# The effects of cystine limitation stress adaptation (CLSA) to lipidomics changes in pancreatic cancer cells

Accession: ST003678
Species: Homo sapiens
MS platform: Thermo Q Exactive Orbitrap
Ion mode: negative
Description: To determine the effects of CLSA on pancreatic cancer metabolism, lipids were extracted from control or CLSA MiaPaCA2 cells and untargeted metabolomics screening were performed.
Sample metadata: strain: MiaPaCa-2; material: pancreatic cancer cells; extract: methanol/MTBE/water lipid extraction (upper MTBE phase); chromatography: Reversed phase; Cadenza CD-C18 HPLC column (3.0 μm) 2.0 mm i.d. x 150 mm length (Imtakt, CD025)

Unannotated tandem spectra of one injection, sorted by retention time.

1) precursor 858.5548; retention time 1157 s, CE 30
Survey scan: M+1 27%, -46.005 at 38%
```text
112.987=100%
152.997=4%
```

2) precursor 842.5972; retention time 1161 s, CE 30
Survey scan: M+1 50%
```text
75.009=4%
78.959=3%
168.044=13%
224.070=9%
253.218=5%
267.233=78%
279.233=100%
281.249=69%
293.249=86%
295.265=41%
303.234=17%
304.236=3%
307.264=45%
359.296=5%
```

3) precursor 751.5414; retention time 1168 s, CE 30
```text
78.959=7%
140.013=7%
227.752=5%
259.242=8%
273.907=6%
303.233=89%
304.237=100%
305.239=61%
306.243=9%
329.249=32%
330.252=41%
331.256=10%
350.420=5%
445.293=5%
463.303=5%
464.305=7%
516.167=5%
576.724=5%
```

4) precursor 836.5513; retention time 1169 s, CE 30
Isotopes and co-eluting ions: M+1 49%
```text
78.959=27%
96.971=4%
152.997=53%
283.264=100%
284.268=4%
329.249=24%
419.257=13%
437.268=9%
```

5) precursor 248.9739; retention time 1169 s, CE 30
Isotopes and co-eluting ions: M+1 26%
```text
103.921=1%
248.973=100%
```

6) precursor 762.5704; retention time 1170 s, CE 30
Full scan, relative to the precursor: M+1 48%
```text
253.218=100%
448.320=3%
466.331=7%
```

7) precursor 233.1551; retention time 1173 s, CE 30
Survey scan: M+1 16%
```text
83.051=2%
233.155=100%
```

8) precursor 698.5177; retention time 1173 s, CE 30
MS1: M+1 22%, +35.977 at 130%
```text
253.218=100%
277.218=33%
438.299=4%
462.300=5%
```

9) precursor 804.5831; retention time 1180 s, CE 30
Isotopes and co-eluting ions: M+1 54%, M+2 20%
```text
168.044=4%
255.233=100%
267.233=7%
269.249=8%
281.249=70%
295.265=3%
329.249=4%
```

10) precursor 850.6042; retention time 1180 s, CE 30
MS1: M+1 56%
```text
62.905=6%
124.866=7%
152.997=11%
209.768=7%
229.196=6%
241.012=9%
269.249=9%
281.248=7%
282.251=8%
283.243=65%
327.233=100%
329.249=8%
430.848=7%
465.715=7%
480.316=9%
480.346=47%
559.180=6%
672.390=7%
```

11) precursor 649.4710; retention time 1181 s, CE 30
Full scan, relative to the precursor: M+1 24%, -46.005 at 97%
```text
64.900=70%
87.868=70%
201.056=75%
249.162=78%
249.986=73%
487.370=76%
579.395=100%
595.195=76%
```

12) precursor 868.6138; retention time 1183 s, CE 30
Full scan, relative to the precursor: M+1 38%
```text
78.959=4%
168.044=6%
172.826=3%
262.036=3%
267.233=7%
269.249=4%
269.291=3%
279.233=5%
281.249=40%
295.265=54%
303.234=6%
305.249=100%
306.252=6%
319.265=27%
333.281=4%
385.313=5%
388.159=3%
489.704=3%
```

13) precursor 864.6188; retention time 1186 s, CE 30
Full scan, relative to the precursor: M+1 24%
```text
78.959=8%
152.997=11%
168.090=7%
183.782=7%
191.114=7%
200.835=6%
227.762=8%
241.012=11%
242.016=7%
280.236=8%
311.275=12%
329.249=85%
355.265=100%
422.290=9%
466.331=29%
545.522=7%
596.967=7%
609.128=7%
```

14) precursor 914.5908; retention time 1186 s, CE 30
```text
78.959=18%
150.886=19%
152.997=25%
168.982=17%
227.769=27%
241.012=100%
242.015=18%
256.236=18%
281.248=39%
305.249=33%
306.252=20%
309.280=32%
333.279=17%
424.248=24%
459.470=20%
555.484=18%
667.032=17%
914.590=27%
```

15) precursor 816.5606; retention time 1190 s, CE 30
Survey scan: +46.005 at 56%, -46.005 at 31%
```text
59.014=4%
78.959=8%
140.013=19%
168.044=4%
196.039=10%
229.196=4%
253.218=15%
255.233=34%
267.233=9%
269.249=14%
279.233=43%
280.237=8%
281.249=27%
282.252=5%
283.243=29%
293.249=44%
309.280=100%
327.233=41%
```

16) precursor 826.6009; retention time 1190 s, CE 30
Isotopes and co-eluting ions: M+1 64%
```text
259.243=9%
303.233=100%
480.346=11%
```

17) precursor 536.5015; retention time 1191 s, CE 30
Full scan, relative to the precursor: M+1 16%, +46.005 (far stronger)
```text
237.223=56%
254.249=23%
255.233=15%
263.238=23%
266.249=5%
280.265=100%
296.260=16%
488.485=9%
504.479=9%
506.494=15%
536.505=13%
```

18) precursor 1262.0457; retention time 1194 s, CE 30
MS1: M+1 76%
```text
259.243=9%
303.233=100%
304.236=5%
420.289=7%
438.300=18%
724.531=3%
```

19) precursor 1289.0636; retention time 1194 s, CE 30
```text
285.259=9%
329.249=100%
330.252=39%
420.289=8%
438.299=19%
439.303=6%
750.549=3%
```

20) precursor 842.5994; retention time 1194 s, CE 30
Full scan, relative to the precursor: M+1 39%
```text
224.070=3%
255.233=100%
256.237=3%
269.249=5%
279.233=5%
281.249=12%
293.248=5%
305.249=38%
306.252=18%
307.255=3%
319.265=33%
```

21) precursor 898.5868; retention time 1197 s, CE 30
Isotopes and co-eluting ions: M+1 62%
```text
112.987=100%
281.249=7%
```

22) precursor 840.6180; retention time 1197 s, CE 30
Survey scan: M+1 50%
```text
305.249=100%
306.253=5%
492.345=8%
```

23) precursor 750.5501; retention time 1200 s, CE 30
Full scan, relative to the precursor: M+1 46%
```text
285.259=10%
329.249=100%
420.289=7%
438.300=18%
```

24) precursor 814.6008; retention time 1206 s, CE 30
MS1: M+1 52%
```text
152.997=4%
283.264=3%
284.268=4%
305.249=100%
306.252=4%
448.321=4%
466.331=8%
```

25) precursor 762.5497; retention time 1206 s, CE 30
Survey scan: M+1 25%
```text
157.884=3%
253.218=42%
255.233=5%
285.259=5%
289.170=3%
295.265=7%
296.267=3%
303.232=4%
329.249=100%
391.938=4%
410.107=3%
450.299=12%
466.330=3%
478.677=4%
485.503=4%
580.644=3%
589.024=4%
606.069=3%
```

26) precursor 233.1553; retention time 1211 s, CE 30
```text
83.051=1%
97.261=2%
233.155=100%
```

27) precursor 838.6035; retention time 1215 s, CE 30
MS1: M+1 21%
```text
152.997=6%
283.264=7%
331.265=100%
332.268=6%
446.305=5%
464.316=9%
```

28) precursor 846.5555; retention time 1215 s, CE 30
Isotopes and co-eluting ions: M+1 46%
```text
112.987=100%
255.233=4%
```

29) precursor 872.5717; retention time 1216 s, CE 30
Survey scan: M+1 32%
```text
112.987=100%
```

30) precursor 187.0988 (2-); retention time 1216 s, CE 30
```text
59.014=3%
97.261=6%
125.062=4%
125.098=61%
126.102=4%
129.057=3%
143.072=12%
169.088=2%
187.098=100%
```

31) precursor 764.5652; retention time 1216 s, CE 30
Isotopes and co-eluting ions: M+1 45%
```text
253.217=7%
254.221=6%
285.259=6%
303.233=6%
329.249=100%
434.305=7%
452.315=16%
```

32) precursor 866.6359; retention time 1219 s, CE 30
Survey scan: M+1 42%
```text
287.275=3%
331.265=100%
332.268=6%
474.336=3%
492.346=10%
```

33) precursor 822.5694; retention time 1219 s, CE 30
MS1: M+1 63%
```text
61.988=4%
78.959=33%
405.278=100%
406.282=5%
423.289=18%
```

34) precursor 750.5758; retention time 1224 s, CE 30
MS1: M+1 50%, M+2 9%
```text
227.202=3%
241.218=100%
255.233=26%
301.218=9%
305.249=10%
329.249=8%
448.321=3%
466.331=10%
```

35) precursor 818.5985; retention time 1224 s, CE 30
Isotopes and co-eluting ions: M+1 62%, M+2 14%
```text
112.987=8%
168.044=7%
224.070=4%
241.218=4%
269.249=92%
281.249=100%
282.252=5%
303.233=4%
309.280=7%
329.249=8%
```

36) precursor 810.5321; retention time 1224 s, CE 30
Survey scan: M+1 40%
```text
140.013=4%
281.249=100%
282.252=3%
478.294=3%
```

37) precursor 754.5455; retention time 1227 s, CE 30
```text
93.959=3%
101.928=3%
140.013=5%
194.047=3%
196.038=3%
255.233=23%
269.249=36%
281.249=7%
305.249=100%
306.252=15%
307.255=5%
319.264=28%
346.901=4%
437.896=4%
657.048=3%
```

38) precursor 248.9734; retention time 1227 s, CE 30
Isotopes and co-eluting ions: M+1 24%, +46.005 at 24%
```text
70.103=1%
248.973=100%
```

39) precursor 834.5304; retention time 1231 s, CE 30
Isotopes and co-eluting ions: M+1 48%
```text
140.013=9%
196.039=6%
259.243=11%
280.236=10%
283.265=63%
284.268=3%
303.233=100%
480.311=3%
```

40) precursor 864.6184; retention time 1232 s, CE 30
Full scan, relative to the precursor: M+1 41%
```text
78.960=9%
152.997=9%
229.197=10%
241.012=3%
249.186=4%
281.249=4%
283.243=63%
283.264=9%
303.233=10%
327.233=100%
476.351=18%
494.362=50%
```

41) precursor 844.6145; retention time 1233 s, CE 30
```text
112.987=5%
168.044=5%
226.883=3%
269.250=4%
281.249=100%
295.265=46%
331.264=5%
333.271=5%
759.401=3%
```

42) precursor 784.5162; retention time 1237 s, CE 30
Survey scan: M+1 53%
```text
140.013=4%
196.039=3%
253.218=6%
255.233=36%
281.249=100%
```

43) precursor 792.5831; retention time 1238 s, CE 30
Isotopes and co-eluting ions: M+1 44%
```text
140.013=6%
168.044=5%
196.039=4%
241.218=4%
255.233=71%
269.249=100%
270.252=3%
283.264=45%
285.259=4%
329.249=58%
480.310=4%
```

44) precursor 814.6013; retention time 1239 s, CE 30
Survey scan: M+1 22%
```text
78.959=8%
96.961=4%
152.997=12%
281.249=81%
305.249=100%
309.280=14%
466.330=12%
490.330=3%
```

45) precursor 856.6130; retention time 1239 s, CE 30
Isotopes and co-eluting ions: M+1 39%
```text
74.986=4%
102.849=3%
112.903=3%
168.044=16%
224.070=6%
255.233=100%
279.233=34%
281.248=68%
283.264=8%
305.249=5%
307.264=45%
309.281=6%
333.280=83%
719.818=4%
720.331=4%
731.584=4%
732.907=4%
```

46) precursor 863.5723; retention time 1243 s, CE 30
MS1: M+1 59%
```text
78.959=18%
96.971=5%
152.997=37%
223.002=29%
241.012=100%
255.233=28%
259.022=9%
281.249=88%
283.264=92%
297.039=13%
309.280=27%
315.049=5%
419.257=24%
445.274=6%
579.295=5%
581.311=18%
607.324=5%
863.572=32%
```

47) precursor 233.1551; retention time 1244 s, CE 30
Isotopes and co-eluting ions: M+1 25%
```text
83.051=1%
233.155=100%
```

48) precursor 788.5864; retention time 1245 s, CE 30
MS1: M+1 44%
```text
78.959=8%
152.997=18%
255.233=29%
279.233=3%
281.249=100%
282.252=4%
283.264=24%
309.280=6%
419.257=5%
446.305=3%
464.316=5%
490.332=3%
```

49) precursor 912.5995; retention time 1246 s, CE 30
```text
71.054=3%
90.060=4%
112.987=100%
134.146=3%
152.996=4%
241.012=5%
281.249=5%
303.234=12%
311.295=13%
473.693=3%
492.685=3%
690.362=3%
719.645=3%
768.156=4%
```

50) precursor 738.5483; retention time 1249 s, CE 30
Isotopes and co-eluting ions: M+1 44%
```text
259.243=11%
303.233=100%
305.249=19%
434.305=7%
452.315=20%
```

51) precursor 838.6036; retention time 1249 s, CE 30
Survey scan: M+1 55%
```text
78.959=4%
115.922=9%
152.997=5%
259.243=9%
283.264=8%
303.233=100%
304.237=5%
331.264=4%
474.335=6%
492.347=15%
```

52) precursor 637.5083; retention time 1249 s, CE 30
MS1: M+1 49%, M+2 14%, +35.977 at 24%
```text
60.912=87%
158.115=82%
303.004=87%
313.337=100%
383.159=93%
620.853=90%
```

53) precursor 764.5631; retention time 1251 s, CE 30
```text
241.218=15%
255.233=100%
329.249=37%
434.304=3%
452.315=4%
466.331=4%
```

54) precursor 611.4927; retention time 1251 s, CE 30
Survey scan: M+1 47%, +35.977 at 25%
```text
56.910=80%
68.031=92%
85.865=74%
210.195=94%
306.839=98%
311.225=95%
322.355=100%
366.720=91%
```

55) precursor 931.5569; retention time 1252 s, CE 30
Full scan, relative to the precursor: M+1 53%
```text
78.960=13%
80.889=3%
152.997=33%
169.991=3%
223.002=22%
241.012=100%
281.249=88%
282.252=4%
283.264=93%
297.039=16%
402.946=4%
417.244=4%
419.257=41%
579.293=6%
581.312=28%
863.572=84%
864.573=10%
886.382=4%
```

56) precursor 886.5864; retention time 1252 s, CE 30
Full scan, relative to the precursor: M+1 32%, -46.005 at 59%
```text
112.987=100%
```

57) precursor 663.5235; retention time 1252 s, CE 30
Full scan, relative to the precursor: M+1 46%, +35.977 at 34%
```text
139.001=16%
154.951=15%
205.916=17%
212.079=16%
221.107=17%
222.010=17%
223.830=14%
241.218=100%
242.222=37%
256.236=16%
337.364=17%
388.701=18%
389.466=16%
410.030=17%
434.145=17%
595.402=16%
656.880=21%
657.238=17%
```

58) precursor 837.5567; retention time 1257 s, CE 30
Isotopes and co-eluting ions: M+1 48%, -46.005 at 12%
```text
78.959=16%
96.971=3%
152.997=34%
223.002=19%
241.012=78%
255.233=85%
256.237=3%
259.022=7%
283.264=100%
284.269=4%
297.038=12%
315.049=5%
391.226=4%
419.257=27%
553.279=5%
581.311=21%
599.321=3%
837.556=23%
```

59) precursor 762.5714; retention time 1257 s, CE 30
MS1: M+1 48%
```text
255.233=100%
464.315=7%
```

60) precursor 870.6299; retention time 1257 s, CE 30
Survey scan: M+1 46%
```text
110.006=4%
118.990=4%
227.860=6%
267.233=7%
279.233=33%
281.249=100%
293.249=10%
295.265=51%
295.875=4%
303.232=6%
307.265=69%
309.281=7%
321.281=55%
323.296=19%
335.297=4%
525.786=4%
542.693=4%
741.748=5%
```
